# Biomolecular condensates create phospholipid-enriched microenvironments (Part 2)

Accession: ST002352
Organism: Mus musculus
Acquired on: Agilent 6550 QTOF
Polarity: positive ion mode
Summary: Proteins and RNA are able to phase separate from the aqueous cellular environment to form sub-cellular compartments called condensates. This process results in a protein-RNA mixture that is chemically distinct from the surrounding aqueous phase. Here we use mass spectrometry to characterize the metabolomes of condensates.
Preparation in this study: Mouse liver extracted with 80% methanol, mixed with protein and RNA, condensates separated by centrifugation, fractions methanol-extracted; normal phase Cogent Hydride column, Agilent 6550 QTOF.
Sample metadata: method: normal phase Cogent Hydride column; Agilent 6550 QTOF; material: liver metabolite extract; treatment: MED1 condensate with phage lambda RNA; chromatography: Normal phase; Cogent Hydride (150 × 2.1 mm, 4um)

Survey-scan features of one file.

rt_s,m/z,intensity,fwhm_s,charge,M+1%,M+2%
585,291.1,2.4e5,16,-,-,-
586,329.1,1.0e6,13,1,12,-
586,345.1,4.6e5,10,1,13,9
586,615.2,2.4e5,7,1,24,-
586,322.1,4.0e4,5,-,-,-
587,308.1,8.2e6,8,1,12,4
587,179.0,4.4e4,6,-,-,-
591,263.1,1.2e5,10,-,-,-
591,386.1,3.8e4,13,-,-,-
593,210.1,5.7e5,8,1,12,-
593,290.3,1.5e5,16,1,17,-
594,259.1,4.3e4,5,-,-,-
595,130.1,2.6e5,7,1,9,-
595,315.1,2.6e5,8,1,11,-
595,205.1,2.2e5,8,-,-,-
595,331.1,1.7e5,9,1,12,-
596,293.1,8.6e6,8,-,-,-
596,148.1,1.9e6,7,1,6,-
596,295.1,1.6e5,8,-,-,-
596,84.0,1.1e5,7,-,-,-
596,102.1,6.4e4,7,-,-,-
597,132.1,2.0e5,15,-,-,-
597,371.1,6.6e4,7,-,-,-
597,118.1,6.1e4,31,-,-,-
597,235.1,4.7e4,10,-,-,-
597,306.1,4.1e4,8,-,-,-
598,249.1,3.5e5,11,1,13,-
599,176.1,6.3e4,5,-,-,-
599,106.0,4.2e4,7,-,-,-
601,314.1,3.7e5,14,-,-,-
601,330.1,1.8e5,13,-,-,-
601,203.1,8.1e4,10,-,-,-
602,370.1,1.3e5,13,-,-,-
603,292.1,2.1e7,14,-,-,-
603,159.1,1.0e5,15,-,-,-
604,246.1,9.4e4,12,-,-,-
605,349.1,7.9e5,5,1,4,5
605,188.1,2.0e5,12,-,-,-
605,186.1,7.3e4,12,-,-,-
607,234.1,1.3e5,14,-,-,-
607,350.1,1.2e5,9,1,36,-
608,636.1,1.1e5,7,-,-,-
609,90.1,6.2e5,8,1,4,-
609,217.1,4.4e5,7,1,10,-
609,44.0,2.0e5,8,-,-,-
609,345.0,7.6e4,7,-,-,-
610,346.0,2.2e5,7,1,12,-
610,637.1,1.4e5,7,-,-,-
611,252.1,4.0e4,8,-,-,-
613,638.1,1.7e5,7,1,21,-
617,127.1,3.0e5,7,-,-,-
618,143.1,8.7e4,33,-,-,-
623,607.2,5.8e5,6,1,36,21
623,315.1,2.3e5,7,-,-,-
623,899.2,7.2e4,6,-,-,-
628,147.1,5.7e5,10,1,6,-
628,130.0,2.4e5,11,-,-,-
628,247.1,1.2e5,74,-,-,-
629,385.1,4.6e4,14,-,-,-
631,332.6,9.5e4,8,-,-,-
632,664.1,4.8e5,8,1,25,-
632,233.1,6.6e4,34,-,-,-
633,520.3,3.8e4,5,-,-,-
634,189.1,2.6e5,32,-,-,-
634,568.3,8.4e4,8,-,-,-
634,162.1,5.9e4,9,-,-,-
635,187.1,1.1e5,16,-,-,-
635,131.1,3.6e4,11,-,-,-
636,307.1,4.3e6,14,1,11,2
636,217.1,6.0e4,10,-,-,-
637,118.1,4.8e4,14,-,-,-
638,371.1,1.5e5,18,1,17,-
638,544.3,1.1e5,9,1,32,-
638,159.1,4.7e4,14,-,-,-
638,222.1,3.8e4,11,-,-,-
639,235.1,1.8e5,14,-,-,-
639,426.4,3.7e4,5,-,-,-
640,524.4,2.7e5,8,1,29,-
640,198.1,7.7e4,6,-,-,-
640,180.1,4.4e4,5,-,-,-
642,522.4,1.0e5,8,-,-,-
643,230.1,4.4e5,8,1,12,-
643,234.1,2.5e5,9,-,-,-
646,520.3,8.1e4,9,-,-,-
649,496.3,1.7e5,9,1,28,-
652,624.1,4.6e4,13,-,-,-
653,116.1,9.8e4,9,-,-,-
653,916.2,4.3e4,12,-,-,-
657,274.3,7.7e4,6,-,-,-
661,293.1,2.4e7,86,1,23,4
662,160.1,4.3e5,69,1,8,-
666,623.1,3.4e5,9,1,23,-
666,915.2,1.8e5,7,1,34,-
667,331.0,1.3e5,27,-,-,-
667,857.2,8.0e4,7,-,-,-
669,235.1,8.1e6,8,1,8,1
670,217.1,5.8e4,13,-,-,-
670,130.2,5.2e4,7,-,-,-
671,185.2,7.9e4,8,-,-,-
671,153.1,4.1e4,9,-,-,-
